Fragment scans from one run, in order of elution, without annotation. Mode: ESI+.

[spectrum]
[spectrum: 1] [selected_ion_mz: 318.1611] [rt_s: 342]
83.0868 -> 2.51
108.0841 -> 2.51
120.0821 -> 2.82
121.0863 -> 2.55
126.0933 -> 5.21
138.0934 -> 4.11
162.0914 -> 3.84
180.1021 -> 100.00
181.1033 -> 17.04
206.0494 -> 35.23
207.0545 -> 4.23
208.0540 -> 3.60
222.0428 -> 4.82
224.0575 -> 18.03
242.0672 -> 2.51
292.1278 -> 2.39
313.1295 -> 2.70

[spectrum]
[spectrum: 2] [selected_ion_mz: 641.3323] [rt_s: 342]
177.0878 -> 3.05
180.1010 -> 11.46
209.0810 -> 2.53
212.0664 -> 7.64
224.0654 -> 74.27
225.0687 -> 6.27
265.1361 -> 2.66
315.1674 -> 20.35
316.1725 -> 4.38
327.1685 -> 2.53
335.1356 -> 14.81
336.1308 -> 2.58
337.0677 -> 2.70
337.1520 -> 100.00
338.1547 -> 21.85
346.1461 -> 3.13
347.1362 -> 7.12
349.1489 -> 23.78
350.1505 -> 6.65
355.1671 -> 5.88
369.1531 -> 2.49
385.1412 -> 2.58
462.3423 -> 4.85
496.2424 -> 3.82
514.2431 -> 4.08
620.3352 -> 2.83
621.3153 -> 7.73
622.3249 -> 6.01
639.3019 -> 5.80
641.3310 -> 32.23

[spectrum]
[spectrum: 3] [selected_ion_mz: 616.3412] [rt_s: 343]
180.1016 -> 14.06
202.0834 -> 19.81
305.1868 -> 4.13
313.1512 -> 9.18
315.1679 -> 100.00
316.1727 -> 13.02
325.1503 -> 5.07
327.1689 -> 45.12
328.1726 -> 5.47
510.2268 -> 2.18

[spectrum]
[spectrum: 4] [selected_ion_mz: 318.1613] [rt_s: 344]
121.1008 -> 4.06
126.0932 -> 4.11
137.0635 -> 3.64
138.0899 -> 4.58
168.1022 -> 3.59
173.0976 -> 4.42
180.1019 -> 100.00
181.1090 -> 6.71
191.1070 -> 3.96
206.0480 -> 41.58
206.1431 -> 3.75
222.0476 -> 3.64
224.0585 -> 13.94
240.0492 -> 3.54
242.0693 -> 10.93
244.0719 -> 3.33

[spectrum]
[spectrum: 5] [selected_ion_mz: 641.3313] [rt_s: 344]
121.0629 -> 5.59
180.1044 -> 9.30
181.1063 -> 5.08
210.0423 -> 4.50
212.0691 -> 14.53
224.0655 -> 100.00
225.0683 -> 11.04
305.1845 -> 5.01
314.1585 -> 4.14
315.1685 -> 17.50
335.1404 -> 22.66
337.1492 -> 92.82
338.1542 -> 21.35
339.1589 -> 5.88
347.1320 -> 12.49
348.1407 -> 5.23
349.1505 -> 51.27
350.1509 -> 6.03
351.2030 -> 4.28
353.1385 -> 4.14
355.1570 -> 7.04
369.1907 -> 4.28
514.2498 -> 5.37
515.2518 -> 8.79
621.3127 -> 6.46
622.3224 -> 5.45
639.3249 -> 5.74
641.3312 -> 29.86

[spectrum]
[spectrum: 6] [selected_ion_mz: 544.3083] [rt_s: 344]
85.0279 -> 3.14
139.0787 -> 2.19
162.1128 -> 100.00
163.1160 -> 10.13
197.0786 -> 2.00
341.1872 -> 3.98
383.2029 -> 5.74
485.2278 -> 11.94
486.2306 -> 2.33

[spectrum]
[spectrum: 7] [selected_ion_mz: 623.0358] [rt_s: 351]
331.9531 -> 6.80
351.9607 -> 4.12
393.9742 -> 11.90
413.9744 -> 7.27
415.9726 -> 7.57
455.9892 -> 13.89
475.9965 -> 14.41
477.9895 -> 28.70
540.0053 -> 80.27
541.0089 -> 10.69
558.0142 -> 24.43
623.0325 -> 100.00

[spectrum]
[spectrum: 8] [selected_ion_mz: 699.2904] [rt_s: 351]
123.0417 -> 4.05
279.1256 -> 4.72
307.1514 -> 3.72
325.1616 -> 4.94
333.1790 -> 4.05
437.2628 -> 3.78
503.2416 -> 3.55
562.2554 -> 16.32
563.2582 -> 17.87
699.2840 -> 100.00

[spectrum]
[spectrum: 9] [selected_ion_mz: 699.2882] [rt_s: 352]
125.0194 -> 4.85
253.1402 -> 4.57
496.7331 -> 4.42
562.2572 -> 15.76
563.2537 -> 8.49
601.3015 -> 4.57
620.2883 -> 4.06
699.2839 -> 100.00

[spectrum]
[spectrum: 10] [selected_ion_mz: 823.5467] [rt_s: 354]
181.0886 -> 4.22
335.1494 -> 4.69
357.2965 -> 5.29
399.1573 -> 4.62
413.2349 -> 5.70
428.1748 -> 4.02
428.3114 -> 4.09
431.1678 -> 3.82
431.2535 -> 9.18
432.1994 -> 3.89
437.2589 -> 8.45
445.2111 -> 3.82
449.2595 -> 8.58
450.2600 -> 4.76
467.2665 -> 6.70
757.5090 -> 5.09
805.5353 -> 15.95
806.5409 -> 6.77
820.4365 -> 5.16
821.5170 -> 14.54
823.5402 -> 100.00

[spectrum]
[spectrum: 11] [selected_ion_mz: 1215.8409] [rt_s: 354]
437.2683 -> 5.11
823.5381 -> 100.00
824.5414 -> 50.10
825.5433 -> 11.36
826.5420 -> 4.49
827.5392 -> 3.89
829.5549 -> 6.82
1215.8356 -> 10.69

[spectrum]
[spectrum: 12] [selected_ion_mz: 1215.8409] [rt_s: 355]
821.5233 -> 10.25
822.5301 -> 8.93
823.5381 -> 100.00
824.5462 -> 67.68
825.5491 -> 17.92
826.5492 -> 7.48
827.5220 -> 6.10
829.5602 -> 4.15

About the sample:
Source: Homo sapiens
Acquired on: maXis
Preparation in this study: Stool extracted overnight at 4 C in 70% methanol with sulfamethoxazole standard, diluted 1:4; Kinetex C18 UPLC, Bruker maxis qTOF, positive mode, data-dependent MS2.
Study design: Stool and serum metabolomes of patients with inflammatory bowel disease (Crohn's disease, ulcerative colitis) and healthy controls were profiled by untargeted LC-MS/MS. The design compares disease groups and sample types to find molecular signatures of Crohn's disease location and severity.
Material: feces
Clinical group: ulcerative colitis
Study: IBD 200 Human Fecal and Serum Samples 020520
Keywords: human, fecal, IBD
Accession: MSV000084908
